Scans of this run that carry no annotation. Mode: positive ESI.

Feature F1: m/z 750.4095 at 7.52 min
{"Mz": [709.3834,711.3821,710.3868,712.3832,509.4532,198.9536,510.4547],
 "y": [9999,5517,4914,2062,937,844,422]}

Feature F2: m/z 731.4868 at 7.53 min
{"Mz": [194.9838,537.4849,731.4903,538.4954,195.9879,729.4651],
 "y": [9999,1115,1014,552,497,491]}

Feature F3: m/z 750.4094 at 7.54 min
{"Mz": [709.3835,711.3815,710.3868,712.3862,198.9567,509.4571],
 "y": [9999,5336,4538,1842,728,705]}

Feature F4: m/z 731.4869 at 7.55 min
{"Mz": [194.9839,537.4858,731.4832,538.4847,729.4701],
 "y": [9999,2040,1179,457,449]}

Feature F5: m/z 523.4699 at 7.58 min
{"Mz": [523.4688,95.0566,109.0734,137.1102,81.0388,123.0901,85.0702,225.2069,69.0369,83.0548,151.1247,97.0732,71.0526,207.1956,299.2471,521.2736,125.1056,67.0195],
 "y": [9999,4348,1960,1564,1504,1448,1396,1021,838,818,777,635,513,477,457,452,437,406]}

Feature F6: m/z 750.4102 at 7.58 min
{"Mz": [709.3821,711.3817,710.3862,712.3852,198.9560,509.4541],
 "y": [9999,5331,4826,2101,508,467]}

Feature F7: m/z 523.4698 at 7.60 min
{"Mz": [523.4688,109.0725,95.0553,85.0698,123.0909,137.1085,81.0387,151.1242,83.0552,111.0885,67.0194,125.1080,82.0413,124.0943,520.2659,225.2012,207.1919,353.1862],
 "y": [9999,2849,2807,1692,1510,1389,1069,897,660,622,581,455,432,428,413,381,376,334]}

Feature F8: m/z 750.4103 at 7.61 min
{"Mz": [709.3822,711.3827,710.3860,712.3873,198.9559],
 "y": [9999,5434,4956,1913,546]}

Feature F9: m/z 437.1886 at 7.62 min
{"Mz": [437.1892,435.2168,435.2645,267.0922,100.0848],
 "y": [9999,1249,793,551,529]}

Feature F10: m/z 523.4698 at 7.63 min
{"Mz": [523.4672,95.0558,109.0736,123.0907,81.0393,85.0699,137.1092,71.0511,83.0545,96.0600,111.0901,165.1407,207.1887,97.0707,80.9168,151.1275,190.8815,225.2070],
 "y": [9999,2428,2319,2058,914,870,823,792,605,557,522,453,439,426,331,331,322,309]}

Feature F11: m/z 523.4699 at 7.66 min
{"Mz": [523.4686,95.0558,109.0739,137.1088,123.0908,83.0537,85.0698,81.0377,97.0716,71.0522,225.2069,207.1929,69.0350,125.1084,151.1244,521.4368],
 "y": [9999,2788,2246,1778,1213,939,878,854,717,576,472,387,377,316,311,311]}

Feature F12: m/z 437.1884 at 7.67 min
{"Mz": [437.1895,435.2201,435.2623,267.1053,163.0508],
 "y": [9999,909,616,569,553]}

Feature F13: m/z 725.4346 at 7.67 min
{"Mz": [725.4343,198.9561,685.4372,686.4399,194.9853,648.5540,283.2474,284.2561,216.9693,535.4692,537.4984,287.1873,176.9738,551.4942,255.2141,497.2246,437.1900,483.1984],
 "y": [9999,6908,4062,1629,1535,1216,1102,807,752,626,618,524,504,464,449,449,445,417]}

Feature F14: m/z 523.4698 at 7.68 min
{"Mz": [523.4701,109.0731,95.0562,123.0909,81.0394,151.1264,85.0713,137.1072,97.0703,83.0539,67.0204,96.0587,85.0340,125.1087,225.2078,207.1896,111.0898,138.1126],
 "y": [9999,3044,3037,1555,1500,952,935,935,830,742,703,648,626,609,586,553,448,426]}

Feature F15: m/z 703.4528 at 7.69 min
{"Mz": [194.9840,509.4529,703.4543,510.4541,195.9886],
 "y": [9999,1813,1181,901,494]}

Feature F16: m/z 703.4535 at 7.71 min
{"Mz": [194.9846,509.4547,703.4546,195.9880,510.4589],
 "y": [9999,1811,1551,630,613]}

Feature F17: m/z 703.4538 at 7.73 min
{"Mz": [194.9842,509.4546,703.4537,510.4550,531.4343],
 "y": [9999,2001,1069,564,441]}

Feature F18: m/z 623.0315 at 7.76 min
{"Mz": [540.0047,623.0316,477.9859,558.0159,475.9915,455.9838,393.9627,331.9444,415.9665,541.0054,413.9704,289.9321,351.9517,457.9798,333.9411,353.9474,291.9267,125.9663],
 "y": [9999,8321,3988,3292,2431,2277,2227,1517,1257,1184,1182,879,853,676,595,586,561,543]}

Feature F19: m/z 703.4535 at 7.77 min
{"Mz": [194.9841,509.4561,703.4567,510.4562],
 "y": [9999,1927,1037,556]}

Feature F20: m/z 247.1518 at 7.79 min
{"Mz": [124.0610,148.0637,107.0318,165.0923,125.0646,120.0541,83.0286],
 "y": [9999,2636,1528,1522,631,508,428]}

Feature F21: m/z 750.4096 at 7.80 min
{"Mz": [709.3824,710.3864,711.3818,712.3840],
 "y": [9999,5390,5239,2308]}

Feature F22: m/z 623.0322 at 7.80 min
{"Mz": [540.0051,623.0305,477.9851,558.0161,455.9818,475.9893,393.9630,413.9687,331.9444,415.9671,541.0084,351.9532,289.9305,457.9806,478.9789,353.9445,559.0184,329.9471],
 "y": [9999,9308,3743,3216,2198,2070,1988,1355,1139,1082,892,833,588,511,508,471,451,428]}

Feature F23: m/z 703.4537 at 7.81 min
{"Mz": [194.9839,509.4546,703.4548,510.4558,195.9873,531.4363],
 "y": [9999,2080,1142,810,469,424]}

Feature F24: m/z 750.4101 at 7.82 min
{"Mz": [709.3823,711.3822,710.3859,712.3845],
 "y": [9999,5302,4677,2015]}

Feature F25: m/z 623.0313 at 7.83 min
{"Mz": [623.0320,540.0045,477.9849,558.0134,475.9901,393.9655,455.9821,413.9703,541.0049,331.9444,415.9642,351.9514,353.9465,289.9317,395.9621,329.9498,457.9781],
 "y": [9999,9093,3505,2966,1965,1821,1678,1156,962,920,892,772,533,524,508,499,489]}

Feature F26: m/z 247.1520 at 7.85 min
{"Mz": [124.0609,148.0642,165.0910,107.0318,125.0644],
 "y": [9999,3293,1141,782,729]}

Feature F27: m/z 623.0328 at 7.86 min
{"Mz": [540.0042,623.0312,477.9838,558.0131,393.9628,475.9925,455.9812,415.9671,413.9707,289.9315,541.0052,351.9521,331.9437,457.9801,269.9229,391.9678,352.9352],
 "y": [9999,9712,3441,3052,2339,2241,2156,1416,1314,1012,980,947,854,568,513,474,473]}

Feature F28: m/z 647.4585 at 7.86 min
{"Mz": [647.4589,347.1687,441.2865,291.1031,442.2927,147.0936,608.4214,385.2246,591.3933,189.1451,403.2371,348.1667,292.1075,592.3931,609.4208,329.1530,645.4658,645.5163],
 "y": [9999,2378,1648,892,770,716,595,507,370,326,301,287,239,223,205,175,148,137]}

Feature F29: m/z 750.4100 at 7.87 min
{"Mz": [709.3818,711.3819,710.3861,712.3856],
 "y": [9999,5522,4782,2143]}

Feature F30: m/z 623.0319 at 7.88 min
{"Mz": [540.0044,623.0309,477.9857,558.0140,475.9897,393.9638,455.9837,413.9696,351.9502,415.9670,541.0094,331.9438,289.9317,457.9782,353.9444,478.9815,291.9258,329.9495],
 "y": [9999,9040,3268,3025,2184,2125,2070,1331,1203,1032,832,809,681,642,542,509,437,418]}

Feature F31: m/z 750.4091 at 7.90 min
{"Mz": [709.3825,711.3808,710.3850,712.3845],
 "y": [9999,5390,5009,1952]}

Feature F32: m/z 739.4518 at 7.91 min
{"Mz": [739.4503,198.9557,216.9674,475.2375,497.2221,287.1816,176.9738,423.1868],
 "y": [9999,7646,925,921,850,446,410,389]}

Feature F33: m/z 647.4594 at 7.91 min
{"Mz": [647.4598,347.1684,441.2877,147.0929,608.4231,442.2920,291.1043,189.1446,403.2412,348.1700,591.3951,385.2214,386.2241,609.4232,423.2077,592.3881,645.4894,443.2961],
 "y": [9999,1570,1459,766,603,597,543,381,305,301,298,266,197,191,160,148,143,135]}

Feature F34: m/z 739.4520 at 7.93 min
{"Mz": [739.4514,198.9560,216.9677,475.2391,497.2200,287.1828,423.1844,199.9599],
 "y": [9999,8222,1016,996,926,631,477,332]}

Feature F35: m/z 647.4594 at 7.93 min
{"Mz": [647.4590,347.1687,441.2861,291.1031,591.3920,147.0928,442.2879,608.4221,235.0398,385.2251,609.4201,592.3938,348.1759,403.2307,189.1443,443.2899,644.5183,535.3214],
 "y": [9999,1861,1599,762,626,558,539,447,340,300,298,270,269,201,198,158,126,120]}

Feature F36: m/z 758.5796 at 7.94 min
{"Mz": [138.0302,204.0683,168.0442,355.0620,186.0554,126.0298,144.0411,299.0475,714.3882,223.0469,194.9830,359.0233,523.4671,360.0247,371.0932,755.4286,357.0632,524.4719],
 "y": [9999,9916,6342,5288,4111,3415,2658,2636,2356,1844,1808,1673,1466,1296,1200,1171,1141,1030]}

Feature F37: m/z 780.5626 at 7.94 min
{"Mz": [780.5641,524.3184,725.4324,168.0443,523.4686,538.3278,198.9577,226.9346,777.4669,525.3194,126.0302,726.4326,777.5752],
 "y": [9999,1498,1332,548,517,445,417,326,310,298,266,266,262]}

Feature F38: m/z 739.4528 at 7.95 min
{"Mz": [739.4514,198.9560,216.9676,497.2231,475.2387,287.1847],
 "y": [9999,8627,1096,882,862,733]}

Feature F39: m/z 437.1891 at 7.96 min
{"Mz": [437.1874,267.1045,435.2145,114.1007,184.8676,435.2605],
 "y": [9999,680,626,595,587,532]}

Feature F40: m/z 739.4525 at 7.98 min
{"Mz": [739.4521,198.9560,216.9681,497.2220,475.2392,423.1832,287.1845,199.9590],
 "y": [9999,8549,1308,1101,920,536,506,407]}

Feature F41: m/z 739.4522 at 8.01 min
{"Mz": [739.4510,198.9563,216.9678,497.2255,475.2401,287.1870],
 "y": [9999,8622,1256,812,783,448]}

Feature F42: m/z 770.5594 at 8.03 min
{"Mz": [283.2521,311.2846,770.5601,340.3116,368.3450,312.2867,284.2550,138.0307,646.5680,380.3107,369.3477,204.0723,341.3144,767.4906,186.0559,408.3431],
 "y": [9999,7265,5131,2981,2922,1610,1379,1011,830,798,690,643,544,541,441,435]}

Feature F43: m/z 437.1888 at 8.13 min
{"Mz": [437.1879,267.0977,435.2671,435.1962,251.1096],
 "y": [9999,700,579,550,507]}

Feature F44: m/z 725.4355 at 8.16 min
{"Mz": [725.4355,198.9561,685.4368,216.9676,194.9865,686.4401,537.4912,723.4718,497.2228,273.1722,176.9699],
 "y": [9999,5551,1504,1273,887,832,653,469,423,414,336]}

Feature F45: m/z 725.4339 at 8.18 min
{"Mz": [725.4327,198.9557,685.4438,216.9692,686.4483,475.2423,194.9844,461.2243,483.2031,142.9153,535.4679,287.1807,722.3522,497.2220,158.9419,226.9350,722.4512,437.1845],
 "y": [9999,6220,1520,1007,839,820,788,587,508,415,415,410,359,354,350,340,317,312]}

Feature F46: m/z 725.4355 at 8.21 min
{"Mz": [725.4377,198.9565,685.4360,194.9830,686.4406,216.9686,483.2030,461.2283,537.4808,199.9592,535.4721,287.1822,722.4694,475.2442,497.2105],
 "y": [9999,6191,2651,1952,1461,1125,844,576,567,486,449,440,372,363,345]}

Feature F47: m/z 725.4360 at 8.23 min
{"Mz": [725.4340,198.9557,685.4349,686.4399,194.9839,216.9668,287.1833,273.1660,461.2223,462.2270,437.1916,651.3979,483.2106,423.1827,217.9682],
 "y": [9999,6332,3955,1604,1087,1077,775,576,543,522,517,517,506,447,366]}

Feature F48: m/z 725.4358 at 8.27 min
{"Mz": [685.4366,686.4418,725.4361,198.9562,687.4393,216.9695,194.9856],
 "y": [9999,5082,4030,2376,1211,424,418]}

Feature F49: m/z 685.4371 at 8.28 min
{"Mz": [685.4369],
 "y": [9999]}

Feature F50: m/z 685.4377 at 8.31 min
{"Mz": [685.4375],
 "y": [9999]}

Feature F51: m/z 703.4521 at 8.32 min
{"Mz": [194.9843,509.4534,551.3273,703.4545,607.3887,495.2643,663.4550,510.4584,439.2006,531.4381],
 "y": [9999,2069,1568,1199,1196,1142,763,678,483,483]}

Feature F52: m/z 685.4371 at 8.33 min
{"Mz": [685.4368],
 "y": [9999]}

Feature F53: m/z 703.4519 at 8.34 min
{"Mz": [194.9835,551.3285,607.3924,509.4518,495.2581,703.4535,663.4577,510.4576,531.4355],
 "y": [9999,1814,1621,1557,1533,1078,901,552,478]}

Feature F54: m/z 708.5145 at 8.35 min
{"Mz": [607.3925,495.2616,551.3265,663.4543,608.3936,552.3306,664.4562,496.2641,439.2010,553.3318,523.4667,440.1974,665.4614,497.2652,609.3996,196.9864,194.9848,511.4539],
 "y": [9999,9359,8671,7104,5161,3542,2890,2573,2250,1099,1066,919,753,715,682,677,597,474]}

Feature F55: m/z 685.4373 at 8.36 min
{"Mz": [685.4372],
 "y": [9999]}

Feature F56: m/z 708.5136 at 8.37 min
{"Mz": [551.3258,495.2619,607.3912,663.4563,552.3299,608.3939,664.4570,439.1947,496.2652,523.4672,665.4630,194.9865,553.3339,537.4901,609.4009,299.2437,497.2614],
 "y": [9999,8295,7533,6528,4140,3859,3247,2164,1791,1614,1315,1240,909,728,543,539,413]}

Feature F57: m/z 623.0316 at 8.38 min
{"Mz": [540.0028,623.0310,477.9851,558.0137,393.9638,475.9901,455.9810,413.9734,331.9455,415.9634,541.0051,351.9520,457.9851,289.9319,287.9368],
 "y": [9999,7545,3408,2493,2317,2049,1843,1308,1093,982,929,740,539,496,416]}

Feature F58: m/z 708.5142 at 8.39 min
{"Mz": [551.3278,495.2632,607.3912,663.4534,552.3298,608.3931,664.4595,496.2638,523.4731,439.2034,665.4687,553.3349,194.9868,440.2034,383.1295,609.3930,497.2675],
 "y": [9999,9608,9364,8070,4816,4582,4499,3381,1688,1466,1335,1229,626,583,464,448,432]}

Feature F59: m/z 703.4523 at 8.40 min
{"Mz": [194.9840,551.3287,607.3898,495.2623,663.4537,703.4572,509.4553,510.4526,701.4024],
 "y": [9999,2729,2529,1579,1570,1407,1378,532,507]}

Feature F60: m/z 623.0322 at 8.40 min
{"Mz": [623.0319,540.0046,477.9846,558.0126,475.9901,393.9656,455.9829,415.9669,331.9459,541.0022,413.9712,125.9646,478.9833,289.9315,351.9515,290.9171,287.9336,457.9804],
 "y": [9999,9950,4055,2737,2578,2561,1906,1659,1178,1079,940,730,722,656,651,614,572,559]}

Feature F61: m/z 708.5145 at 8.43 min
{"Mz": [551.3253,607.3904,495.2628,663.4528,608.3939,664.4569,552.3261,496.2649,439.1964,523.4707,665.4592,609.3969,194.9825,497.2677],
 "y": [9999,8432,7856,5912,5229,3208,3093,2505,1972,1230,1061,811,545,438]}

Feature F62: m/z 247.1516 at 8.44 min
{"Mz": [124.0610,148.0643,165.0912,107.0316],
 "y": [9999,2805,1012,880]}

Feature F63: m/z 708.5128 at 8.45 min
{"Mz": [551.3267,495.2613,607.3914,663.4534,664.4575,552.3303,608.3962,496.2678,439.1977,523.4659,609.3996,194.9847,497.2661,665.4565,537.4833,553.3379],
 "y": [9999,9267,8163,6240,3725,3484,3000,2903,1672,1017,972,726,635,597,497,452]}

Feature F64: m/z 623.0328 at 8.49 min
{"Mz": [623.0317,540.0035,477.9848,558.0155,393.9648,455.9839,475.9948,415.9659,331.9452,413.9718,541.0036,269.9254,559.0182,351.9502,353.9445,373.9587,602.0189,352.9416],
 "y": [9999,9414,3722,2421,2299,1816,1603,1506,1141,920,781,767,646,604,492,492,475,466]}

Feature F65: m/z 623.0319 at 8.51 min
{"Mz": [623.0312,540.0048,477.9840,558.0164,393.9640,455.9852,475.9939,413.9715,415.9656,289.9336,457.9824,351.9471,331.9427,333.9406,541.0156,353.9466,267.9287,354.9303],
 "y": [9999,9543,3428,3353,2446,1915,1635,1623,1423,950,943,894,744,648,645,525,504,449]}

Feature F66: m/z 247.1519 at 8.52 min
{"Mz": [124.0614,148.0634,165.0918,125.0639,107.0335],
 "y": [9999,2529,1121,669,522]}

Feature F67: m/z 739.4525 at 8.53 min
{"Mz": [739.4509,198.9560,216.9683,475.2402,287.1823,497.2227,423.1826,199.9598],
 "y": [9999,6435,1152,756,682,652,547,383]}

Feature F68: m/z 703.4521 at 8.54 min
{"Mz": [194.9844,509.4483,703.4552,551.3267,495.2646,607.3867,510.4534,226.9357],
 "y": [9999,2298,1427,1053,984,861,817,639]}

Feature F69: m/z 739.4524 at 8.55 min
{"Mz": [739.4525,198.9561,216.9678,497.2233,475.2399,287.1823,423.1852],
 "y": [9999,8222,1203,966,821,678,518]}

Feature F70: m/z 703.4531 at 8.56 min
{"Mz": [194.9847,509.4530,703.4573,510.4574,195.9881,531.4384,551.3291,607.3904],
 "y": [9999,2062,1546,894,589,508,444,412]}

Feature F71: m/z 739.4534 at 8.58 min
{"Mz": [739.4521,198.9558,475.2409,216.9682,497.2213,287.1856],
 "y": [9999,7157,885,869,662,471]}

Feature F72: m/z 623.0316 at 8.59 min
{"Mz": [540.0042,623.0329,477.9854,558.0180,393.9662,455.9836,475.9879,415.9666,413.9724,351.9534,331.9420,541.0149,274.9216,353.9491,269.9246,559.0109,292.9067,311.9400],
 "y": [9999,8581,3363,3145,2305,1699,1453,966,947,708,679,628,548,545,488,481,478,469]}

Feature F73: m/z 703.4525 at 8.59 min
{"Mz": [194.9844,509.4560,510.4552,703.4530,226.9326],
 "y": [9999,1930,1418,1384,494]}

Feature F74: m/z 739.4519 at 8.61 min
{"Mz": [739.4514,198.9561,216.9670,497.2232,475.2412,287.1841,423.1849,199.9587],
 "y": [9999,8129,1273,810,731,547,493,400]}

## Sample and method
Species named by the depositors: Skin microbe isolates
Mass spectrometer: impact HD
Preparation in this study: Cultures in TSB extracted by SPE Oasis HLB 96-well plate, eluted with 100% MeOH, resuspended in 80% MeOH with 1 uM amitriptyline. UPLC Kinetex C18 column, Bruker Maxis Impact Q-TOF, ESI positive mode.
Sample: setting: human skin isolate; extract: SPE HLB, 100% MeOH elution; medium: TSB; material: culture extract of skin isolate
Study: Human Skin Microbiome Isolates
Tags: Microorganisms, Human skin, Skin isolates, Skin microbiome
